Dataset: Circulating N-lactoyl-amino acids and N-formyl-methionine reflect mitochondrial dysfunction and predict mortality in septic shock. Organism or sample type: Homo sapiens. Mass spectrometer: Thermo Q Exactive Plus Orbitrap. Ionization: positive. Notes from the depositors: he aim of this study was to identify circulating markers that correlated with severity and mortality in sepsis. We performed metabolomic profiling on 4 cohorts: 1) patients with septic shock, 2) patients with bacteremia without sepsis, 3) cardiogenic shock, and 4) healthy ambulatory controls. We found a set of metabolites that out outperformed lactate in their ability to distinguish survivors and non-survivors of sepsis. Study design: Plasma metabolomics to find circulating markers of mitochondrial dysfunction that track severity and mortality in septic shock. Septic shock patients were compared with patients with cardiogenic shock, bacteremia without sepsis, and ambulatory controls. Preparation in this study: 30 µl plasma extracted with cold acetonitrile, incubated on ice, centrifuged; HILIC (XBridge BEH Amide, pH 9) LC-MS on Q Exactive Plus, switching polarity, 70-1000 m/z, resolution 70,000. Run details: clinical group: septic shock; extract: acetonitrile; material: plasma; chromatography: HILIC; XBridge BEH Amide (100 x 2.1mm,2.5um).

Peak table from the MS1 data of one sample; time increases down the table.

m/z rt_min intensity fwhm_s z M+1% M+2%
948.314 2.97 6.3e4 7 - - -
182.081 2.97 6.2e4 13 - - -
102.511 2.97 6.1e4 6 - - -
483.343 2.97 6.1e4 30 - - -
93.070 2.97 6.1e4 33 - - -
384.133 2.97 6.0e4 12 - - -
121.101 2.97 5.8e4 22 - - -
329.005 2.97 5.8e4 21 - - -
206.067 2.97 5.6e4 33 - - -
273.095 2.97 5.5e4 6 - - -
177.127 2.97 5.2e4 25 - - -
266.106 2.97 5.1e4 20 - - -
616.276 2.97 5.1e4 13 - - -
293.147 2.97 5.0e4 22 - - -
117.070 2.97 5.0e4 25 - - -
538.281 2.97 4.7e4 7 - - -
364.142 2.97 4.5e4 18 - - -
496.145 2.97 4.5e4 14 - - -
103.573 2.97 4.3e4 31 - - -
282.124 2.97 4.3e4 18 - - -
151.061 2.99 7.4e5 12 1 6 -
937.591 2.99 3.2e5 12 1 58 27
735.414 2.99 1.5e5 11 1 46 -
341.157 2.99 1.3e5 11 - - -
102.400 2.99 1.2e5 6 - - -
359.125 2.99 9.5e4 18 - - -
724.450 2.99 9.0e4 21 2 66 -
324.181 2.99 9.0e4 28 - - -
466.335 2.99 7.3e4 24 - - -
321.257 2.99 6.8e4 25 - - -
141.139 2.99 6.7e4 13 - - -
128.062 2.99 6.6e4 38 - - -
145.101 2.99 6.5e4 29 - - -
197.084 2.99 6.5e4 8 - - -
494.359 2.99 5.6e4 19 - - -
172.097 2.99 5.3e4 25 - - -
129.070 2.99 5.3e4 19 - - -
459.176 2.99 5.2e4 18 - - -
924.484 2.99 4.9e4 15 - - -
622.263 2.99 4.7e4 28 - - -
134.118 2.99 4.4e4 15 - - -
581.239 3.01 6.8e5 22 - - -
333.144 3.01 2.3e5 17 - - -
571.395 3.01 1.9e5 18 - - -
459.627 3.01 1.7e5 15 3 74 -
119.086 3.01 1.5e5 37 - - -
757.398 3.01 1.3e5 11 1 38 -
489.312 3.01 1.3e5 22 - - -
356.124 3.01 1.0e5 22 - - -
295.108 3.01 8.6e4 17 - - -
76.039 3.01 7.1e4 34 - - -
76.038 3.01 7.0e4 34 - - -
102.512 3.01 6.7e4 7 - - -
147.117 3.01 6.4e4 27 - - -
732.417 3.01 6.4e4 13 - - -
149.132 3.01 5.3e4 19 - - -
312.155 3.01 4.9e4 30 - - -
521.239 3.01 4.4e4 22 - - -
143.086 3.01 4.3e4 15 - - -
217.107 3.01 4.3e4 17 - - -
916.662 3.03 2.1e5 12 1 52 -
781.269 3.03 1.4e5 15 - - -
305.085 3.03 1.2e5 12 - - -
136.062 3.03 1.1e5 15 - - -
201.164 3.03 1.0e5 33 - - -
193.097 3.03 7.8e4 9 - - -
199.001 3.05 4.5e5 27 - - -
665.245 3.05 1.9e5 15 1 46 -
470.288 3.05 1.5e5 22 - - -
474.638 3.05 1.1e5 13 3 57 -
386.124 3.05 6.1e4 14 - - -
754.399 3.05 6.0e4 11 - - -
332.140 3.07 1.1e6 15 - - -
200.997 3.07 1.9e5 22 - - -
702.939 3.07 1.2e5 15 - - -
390.193 3.07 7.4e4 8 - - -
630.421 3.07 6.9e4 15 - - -
554.351 3.07 5.6e4 7 - - -
155.082 3.07 5.1e4 8 - - -
807.912 3.07 5.0e4 12 - - -
383.331 3.07 4.8e4 10 - - -
172.133 3.09 1.2e6 12 1 9 -
605.237 3.09 3.3e5 14 1 42 -
305.197 3.09 2.6e5 8 - - -
943.599 3.09 1.7e5 14 1 74 -
503.654 3.09 1.2e5 20 - - -
919.601 3.09 4.9e4 12 - - -
218.048 3.09 4.9e4 11 - - -
608.341 3.11 4.0e5 6 1 43 -
488.978 3.11 1.6e5 15 - - -
104.992 3.11 1.5e5 19 - - -
761.293 3.11 1.2e5 27 - - -
269.126 3.11 7.2e4 6 - - -
137.039 3.11 6.7e4 5 - - -
500.179 3.11 6.1e4 15 - - -
687.227 3.11 5.8e4 10 - - -
829.392 3.11 5.0e4 5 - - -
586.360 3.13 7.8e5 8 1 36 8
641.214 3.13 3.0e5 6 1 41 30
175.002 3.13 2.7e5 5 - - -
867.371 3.13 1.2e5 22 1 46 -
782.272 3.13 7.3e4 14 - - -
435.178 3.13 7.0e4 5 - - -
354.122 3.13 5.7e4 11 - - -
111.092 3.13 5.2e4 55 - - -
216.123 3.13 4.6e4 8 - - -
664.289 3.15 5.7e5 5 - - -
641.308 3.15 4.9e5 6 1 36 -
478.197 3.15 4.5e5 26 - - -
182.104 3.15 3.6e5 5 - - -
379.194 3.15 2.4e5 8 - - -
273.109 3.15 1.6e5 5 - - -
257.149 3.15 1.6e5 12 - - -
341.211 3.15 1.4e5 21 - - -
230.175 3.15 1.2e5 6 - - -
490.207 3.15 1.0e5 21 - - -
342.168 3.15 7.3e4 7 - - -
128.071 3.15 6.0e4 30 - - -
188.071 3.17 9.5e5 12 1 10 -
257.113 3.17 5.5e5 9 - - -
494.285 3.17 5.2e5 7 1 30 -
190.050 3.17 3.4e5 7 - - -
274.201 3.17 2.6e5 13 - - -
273.084 3.17 1.8e5 5 - - -
125.071 3.17 1.7e5 34 - - -
420.204 3.17 1.6e5 24 - - -
518.329 3.17 1.5e5 21 - - -
552.244 3.17 1.4e5 5 - - -
195.099 3.17 1.2e5 7 - - -
186.076 3.17 1.2e5 5 - - -
510.260 3.17 1.1e5 7 - - -
503.988 3.17 1.0e5 22 - - -
146.060 3.17 8.5e4 8 - - -
144.081 3.17 6.7e4 5 - - -
248.141 3.17 6.0e4 7 - - -
497.152 3.17 5.4e4 17 - - -
696.313 3.19 4.3e5 6 1 41 -
479.202 3.19 2.6e5 21 - - -
193.163 3.19 2.2e5 5 - - -
462.231 3.19 1.6e5 14 - - -
251.102 3.19 1.6e5 5 - - -
96.922 3.19 1.3e5 16 - - -
591.256 3.19 9.8e4 7 - - -
533.004 3.19 9.7e4 14 3 102 -
561.365 3.19 7.2e4 5 - - -
484.212 3.19 6.4e4 7 - - -
370.172 3.21 4.2e5 9 - - -
245.077 3.21 3.7e5 8 - - -
475.210 3.21 3.1e5 8 - - -
765.332 3.21 1.1e5 15 - - -
599.249 3.21 8.9e4 31 - - -
172.119 3.23 1.0e6 9 - - -
114.080 3.23 8.2e5 10 - - -
80.948 3.23 4.1e5 15 - - -
371.167 3.23 3.3e5 9 - - -
256.300 3.23 1.9e5 59 - - -
82.945 3.23 1.6e5 14 - - -
397.174 3.23 1.4e5 13 - - -
208.133 3.23 1.2e5 8 - - -
568.096 3.23 1.1e5 10 - - -
152.022 3.23 8.9e4 7 - - -
340.144 3.23 8.9e4 8 - - -
547.680 3.23 8.4e4 13 3 86 -
562.355 3.23 7.7e4 9 - - -
253.133 3.23 6.0e4 11 - - -
763.318 3.23 5.4e4 20 - - -
226.082 3.25 3.5e5 13 - - -
74.096 3.25 3.4e5 9 - - -
86.071 3.25 2.3e5 8 - - -
588.230 3.25 1.5e5 9 - - -
155.093 3.25 1.2e5 9 - - -
414.177 3.25 9.4e4 12 - - -
417.195 3.25 7.2e4 29 - - -
114.108 3.27 1.1e6 9 - - -
114.052 3.27 1.1e6 6 - - -
114.026 3.27 1.1e6 7 - - -
114.075 3.27 7.5e5 9 - - -
759.287 3.29 8.7e5 28 1 44 -
339.141 3.29 6.2e5 10 - - -
302.196 3.29 2.5e5 12 - - -
258.109 3.29 1.8e5 13 - - -
284.186 3.29 1.2e5 19 - - -
112.050 3.31 5.9e5 13 - - -
114.734 3.31 5.8e5 8 - - -
113.404 3.31 5.7e5 8 - - -
279.131 3.31 3.6e5 7 - - -
398.182 3.31 2.4e5 10 - - -
301.155 3.31 9.0e4 59 - - -
71.048 3.31 8.2e4 12 - - -
79.227 3.31 6.7e4 11 - - -
99.043 3.33 2.1e5 12 - - -
490.207 3.33 1.1e5 6 - - -
170.092 3.33 9.2e4 15 - - -
72.044 3.33 8.4e4 6 - - -
478.214 3.33 6.3e4 8 - - -
330.227 3.34 3.7e5 12 - - -
85.028 3.34 2.2e5 6 - - -
78.784 3.34 4.3e4 5 - - -
124.087 3.36 3.3e5 67 - - -
479.118 3.36 3.3e5 15 - - -
226.128 3.36 3.2e5 10 - - -
330.102 3.36 2.2e5 11 - - -
145.049 3.36 2.0e5 8 - - -
167.070 3.36 1.9e5 7 - - -
180.088 3.36 1.7e5 11 - - -
287.139 3.36 1.7e5 12 - - -
114.050 3.36 1.6e5 6 - - -
449.108 3.36 1.0e5 11 - - -
163.060 3.36 9.0e4 10 - - -
79.006 3.36 9.0e4 6 - - -
204.087 3.36 4.5e4 6 - - -
312.130 3.38 4.5e5 8 1 18 -
127.039 3.38 3.4e5 8 - - -
248.059 3.38 1.8e5 11 - - -
272.186 3.38 1.5e5 12 - - -
240.071 3.38 1.2e5 21 - - -
547.305 3.38 1.2e5 11 1 26 -
97.028 3.40 1.4e5 10 - - -
427.166 3.40 1.1e5 7 - - -
79.450 3.40 1.0e5 6 - - -
248.128 3.40 7.3e4 9 - - -
230.140 3.40 6.0e4 43 - - -
269.074 3.40 5.4e4 7 - - -
316.137 3.40 5.3e4 16 - - -
142.086 3.42 5.3e5 11 1 7 -
585.271 3.42 3.2e5 10 - - -
416.191 3.42 2.5e5 26 - - -
229.082 3.42 1.9e5 10 - - -
156.077 3.42 1.0e5 11 - - -
480.232 3.42 8.2e4 14 - - -
211.071 3.42 7.8e4 9 - - -
175.054 3.42 6.4e4 9 - - -
654.229 3.42 5.1e4 12 - - -
276.198 3.42 4.6e4 5 - - -
216.196 3.45 9.6e5 5 1 11 -
160.133 3.45 5.3e5 9 1 10 -
100.112 3.45 5.1e5 6 - - -
194.118 3.45 3.7e5 25 1 14 -
114.128 3.45 2.4e5 9 - - -
257.150 3.45 2.0e5 10 1 11 -
111.055 3.45 1.6e5 56 - - -
133.050 3.45 1.1e5 9 - - -
157.061 3.45 8.8e4 9 - - -
110.071 3.45 7.5e4 19 - - -
152.057 3.45 7.3e4 7 - - -
181.061 3.45 5.3e4 9 - - -
116.107 3.47 6.1e5 6 - - -
125.164 3.47 5.0e5 4 - - -
271.093 3.47 4.4e5 9 1 13 -
179.147 3.47 1.3e5 5 - - -
159.051 3.47 8.2e4 8 - - -
318.228 3.47 6.8e4 9 - - -
119.126 3.47 4.3e4 21 - - -
224.128 3.47 4.2e4 13 - - -
139.050 3.49 9.6e4 16 - - -
259.093 3.49 9.5e4 9 - - -
165.076 3.49 4.4e4 10 - - -
665.245 3.51 3.0e5 8 1 38 -
150.113 3.55 7.0e5 6 1 7 -
126.066 3.55 7.0e5 6 1 5 -
102.128 3.55 4.9e5 8 1 10 -
303.086 3.55 2.8e5 6 - - -
317.150 3.55 1.2e5 21 1 25 -
498.343 3.55 1.0e5 9 - - -
377.146 3.55 6.0e4 9 1 38 -
163.042 3.57 3.9e5 9 1 7 -
298.115 3.57 3.6e5 10 1 11 -
258.170 3.57 3.1e5 10 1 13 -
585.261 3.57 2.2e5 4 - - -
154.072 3.57 1.7e5 9 - - -
158.118 3.57 1.3e5 10 - - -
626.390 3.57 9.7e4 6 - - -
133.032 3.57 9.4e4 10 - - -
609.363 3.57 7.2e4 8 - - -
666.421 3.57 4.9e4 5 - - -
271.227 3.57 4.6e4 20 - - -
285.027 3.57 4.5e4 6 - - -
112.051 3.59 3.3e5 9 - - -
227.175 3.59 1.1e5 6 - - -
182.067 3.59 8.2e4 9 - - -
303.170 3.61 3.9e5 10 1 18 -
192.069 3.61 2.5e5 16 - - -
589.302 3.61 1.8e5 8 1 33 -
341.045 3.61 1.2e5 22 - - -
150.058 3.61 9.5e4 16 - - -
127.075 3.61 9.2e4 8 - - -
363.144 3.61 7.6e4 6 - - -
587.287 3.61 7.6e4 9 1 35 -
586.358 3.61 7.2e4 19 - - -
240.159 3.61 6.8e4 19 - - -
705.841 3.61 4.2e4 8 - - -
245.150 3.64 6.4e5 6 1 15 -
147.065 3.64 1.0e5 15 - - -
259.104 3.64 7.4e4 8 - - -
83.049 3.64 7.2e4 14 - - -
88.064 3.64 6.5e4 27 - - -
312.547 3.64 6.3e4 19 - - -
283.008 3.64 5.3e4 6 - - -
681.240 3.64 4.8e4 6 - - -
196.067 3.64 4.6e4 24 - - -
547.305 3.66 9.6e5 6 1 32 -
432.311 3.66 5.6e5 7 1 28 -
458.348 3.66 3.5e5 6 1 29 -
207.113 3.66 1.3e5 9 - - -
129.055 3.66 6.8e4 15 - - -
369.129 3.66 6.2e4 5 - - -
364.551 3.66 4.6e4 22 - - -
71.037 3.66 4.4e4 24 - - -
319.165 3.68 1.1e6 9 1 18 -
177.044 3.68 1.0e6 22 - - -
179.041 3.68 9.1e5 22 - - -
442.060 3.68 6.4e5 22 - - -
630.421 3.68 4.0e5 7 1 34 -
553.059 3.68 3.9e5 20 - - -
332.243 3.68 3.6e5 9 1 16 -
181.038 3.68 3.0e5 22 - - -
551.061 3.68 2.9e5 19 - - -
449.337 3.68 2.6e5 6 1 29 -
383.331 3.68 2.4e5 7 1 29 -
591.318 3.68 1.9e5 6 - - -
301.139 3.68 1.8e5 9 - - -
289.041 3.68 1.6e5 22 - - -
100.051 3.68 1.6e5 10 - - -
454.293 3.68 1.1e5 6 - - -
337.051 3.68 1.1e5 20 - - -
150.055 3.68 9.6e4 7 - - -
419.552 3.68 8.9e4 14 - - -
418.554 3.68 8.8e4 16 - - -
311.549 3.68 8.0e4 15 - - -
254.102 3.68 7.1e4 7 - - -
226.107 3.68 6.6e4 12 - - -
111.044 3.68 6.3e4 17 - - -
713.092 3.68 6.2e4 16 - - -
417.555 3.68 6.1e4 15 - - -
401.341 3.68 6.1e4 9 - - -
549.065 3.68 5.4e4 14 - - -
194.070 3.68 4.8e4 21 - - -
95.024 3.68 4.7e4 20 - - -
342.044 3.70 1.2e6 21 - - -
391.053 3.70 1.0e6 21 - - -
393.050 3.70 9.9e5 21 - - -
130.050 3.70 7.6e5 9 - - -
464.192 3.70 5.7e5 9 1 28 -
395.047 3.70 5.0e5 21 - - -
287.044 3.70 4.9e5 22 - - -
389.056 3.70 4.5e5 20 - - -
283.050 3.70 4.5e5 24 - - -
554.057 3.70 3.5e5 20 - - -
716.061 3.70 3.4e5 27 - - -
344.041 3.70 2.8e5 21 - - -
79.228 3.70 2.8e5 20 - - -
153.041 3.70 2.5e5 11 - - -
79.006 3.70 2.2e5 22 - - -
339.048 3.70 2.2e5 19 - - -
555.056 3.70 2.1e5 14 - - -
84.044 3.70 1.9e5 24 - - -
649.250 3.70 1.8e5 7 1 41 -
397.045 3.70 1.7e5 21 - - -
605.061 3.70 1.7e5 24 1 47 -
445.054 3.70 1.5e5 14 - - -
447.051 3.70 1.3e5 19 - - -
147.076 3.70 1.1e5 11 - - -
872.076 3.70 1.1e5 22 - - -
78.784 3.70 1.0e5 22 - - -
874.074 3.70 1.0e5 17 1 75 75
609.056 3.70 9.2e4 22 - - -
459.252 3.70 7.9e4 5 - - -
253.134 3.70 7.6e4 9 - - -
370.064 3.70 7.0e4 9 - - -
723.052 3.70 6.3e4 21 - - -
366.548 3.70 6.2e4 7 - - -
613.394 3.70 6.0e4 6 - - -
420.550 3.70 5.9e4 16 - - -
365.320 3.70 5.6e4 10 - - -
443.057 3.70 4.7e4 14 - - -
140.046 3.70 4.7e4 12 - - -
148.043 3.70 4.6e4 11 - - -
870.079 3.70 4.4e4 20 - - -
613.264 3.70 4.3e4 10 - - -
499.056 3.72 9.0e5 14 - - -
501.054 3.72 7.5e5 14 - - -
285.047 3.72 7.3e5 22 - - -
497.059 3.72 7.3e5 14 - - -
74.097 3.72 6.6e5 11 - - -
127.050 3.72 6.2e5 11 1 9 -
240.102 3.72 5.6e5 9 1 15 -
707.076 3.72 5.0e5 24 - - -
450.048 3.72 4.8e5 21 - - -
552.060 3.72 4.5e5 21 - - -
319.129 3.72 4.3e5 6 1 19 -
503.051 3.72 3.4e5 14 - - -
721.055 3.72 2.9e5 25 - - -
550.062 3.72 2.3e5 22 - - -
495.062 3.72 2.3e5 14 - - -
302.102 3.72 2.0e5 6 - - -
79.450 3.72 2.0e5 19 - - -
559.341 3.72 2.0e5 5 - - -
607.059 3.72 1.9e5 14 - - -
232.043 3.72 1.7e5 25 - - -
556.054 3.72 1.5e5 16 - - -
